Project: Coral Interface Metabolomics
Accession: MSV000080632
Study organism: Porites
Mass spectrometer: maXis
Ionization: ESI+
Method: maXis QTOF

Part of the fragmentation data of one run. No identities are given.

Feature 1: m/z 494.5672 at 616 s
- s (above 30% of base peak): 494.567
- m (5-30%): 96.074	109.065	118.121	139.077	147.118	153.048	165.113	175.065	184.893	191.138	213.132	222.980	230.086	242.286	251.103	254.222	255.987	268.134	270.318	307.115	338.105	351.004	413.328	432.177	437.341	479.278	482.779

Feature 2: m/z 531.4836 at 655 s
- s (above 30% of base peak): 531.482
- m (5-30%): 129.054	135.004	140.143	142.933	147.012	152.112	161.026	162.049	163.076	173.066	175.035	198.862	199.045	200.869	203.064	223.140	226.953	231.178	233.067	263.144	277.193	325.167	331.955	337.117	347.000	481.259	518.402

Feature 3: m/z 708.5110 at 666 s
- s (above 30% of base peak): 495.266	551.329	552.338	607.391	608.395	663.457
- m (5-30%): 190.027	191.072	202.864	205.121	216.927	218.085	218.917	226.954	267.854	311.867	401.985	432.912	440.203	496.268	500.817	509.265	553.341	596.126	609.403	664.465	693.385	708.513

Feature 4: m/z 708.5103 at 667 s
- s (above 30% of base peak): 495.266	551.327	552.333	607.389	608.392	663.453	664.453
- m (5-30%): 89.957	144.115	184.969	196.866	216.924	268.124	372.998	399.219	415.329	439.203	440.199	442.661	496.266	553.330	607.493	609.397	646.361	662.384	665.462	666.539	708.513

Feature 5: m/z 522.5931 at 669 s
- s (above 30% of base peak): 522.595
- m (5-30%): 87.980	138.907	147.016	168.047	181.082	181.122	196.865	200.854	203.866	226.953	241.101	244.021	252.903	258.824	270.313	296.336	298.050	299.139	331.352	339.225	341.132	357.196	449.376	455.303	466.308	477.279	478.518

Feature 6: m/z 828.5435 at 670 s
- s (above 30% of base peak): 164.114	166.097
- m (5-30%): 60.947	72.038	80.950	147.014	148.089	162.109	163.103	165.111	167.100	181.085	196.864	206.900	208.885	233.033	244.064	249.130	255.235	283.047	318.869	348.945	350.834	397.167	456.844	504.866	599.540	824.601

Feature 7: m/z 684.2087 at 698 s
- s (above 30% of base peak): 239.095	299.066	355.073	359.032	360.036	429.090
- m (5-30%): 119.985	123.083	205.111	225.045	226.046	229.970	268.996	281.052	286.011	341.021	350.280	356.077	357.074	359.108	402.977	418.995	419.986	431.091	478.172	496.273	607.383	608.395

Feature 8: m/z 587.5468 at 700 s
- s (above 30% of base peak): 587.541
- m (5-30%): 80.950	82.948	107.967	140.906	141.111	147.016	161.970	189.019	195.102	233.022	256.823	259.103	269.169	272.959	277.067	305.141	311.848	318.025	339.124	346.921	347.151	371.217	415.880	459.282	459.332	460.284	528.406

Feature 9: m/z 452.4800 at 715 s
- s (above 30% of base peak): 452.479
- m (5-30%): 100.072	102.088	121.909	123.084	128.950	137.060	176.067	177.216	200.197	200.224	201.117	212.195	217.026	218.026	221.042	223.088	226.100	228.238	229.238	253.046	257.036	260.949	269.035	270.871	326.212	326.345	366.133

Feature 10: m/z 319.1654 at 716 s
- s (above 30% of base peak): 319.163
- m (5-30%): 107.061	125.092	131.085	155.088	165.110	171.076	173.097	179.154	193.046	193.077	212.108	213.119	222.113	226.109	233.086	237.120	238.107	239.108	258.127	259.166	277.122	278.141	302.127	314.684	317.167

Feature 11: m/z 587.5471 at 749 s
- s (above 30% of base peak): 587.548
- m (5-30%): 55.040	123.942	152.007	158.964	190.030	200.864	216.927	223.102	226.950	237.033	242.940	249.157	269.187	276.939	294.166	307.181	314.009	324.851	331.014	331.188	337.169	373.033	383.129	448.124	460.295	518.127	519.260

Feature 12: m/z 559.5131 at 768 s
- s (above 30% of base peak): 559.510
- m (5-30%): 80.946	90.975	104.007	128.952	133.086	143.968	162.053	162.993	190.020	202.101	206.049	212.067	213.974	216.926	230.995	233.024	258.820	266.838	268.120	273.113	282.947	338.965	357.135	431.278	441.008	487.320	552.979

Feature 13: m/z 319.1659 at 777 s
- s (above 30% of base peak): 319.166
- m (5-30%): 96.082	115.077	135.118	156.821	162.077	173.094	177.072	193.067	196.083	201.081	212.104	213.115	214.129	215.087	223.084	236.106	237.112	239.100	246.890	261.110	262.104	262.149	278.150	298.062	302.132	303.114	317.208

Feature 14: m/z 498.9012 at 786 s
- s (above 30% of base peak): 226.952
- m (5-30%): 80.951	90.977	124.041	141.079	145.088	158.964	160.966	172.116	175.031	176.979	201.112	228.966	242.850	249.154	252.873	253.111	284.094	294.941	337.188	360.142	362.928	371.162	383.748	407.259	418.964	429.120	482.320

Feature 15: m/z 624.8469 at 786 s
- s (above 30% of base peak): 216.923	226.951
- m (5-30%): 116.034	144.008	158.962	166.090	184.883	190.924	226.820	228.959	233.907	237.962	259.222	300.986	318.176	330.946	352.899	357.206	361.150	379.987	399.220	427.145	431.140	497.109	498.338	499.381	569.323	614.807

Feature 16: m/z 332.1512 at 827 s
- s (above 30% of base peak): 105.035	106.039	149.058
- m (5-30%): 72.878	113.068	115.978	136.078	140.921	143.024	150.060	160.955	249.873	280.942	296.913	313.202
- w (below 5%): 117.891	139.109
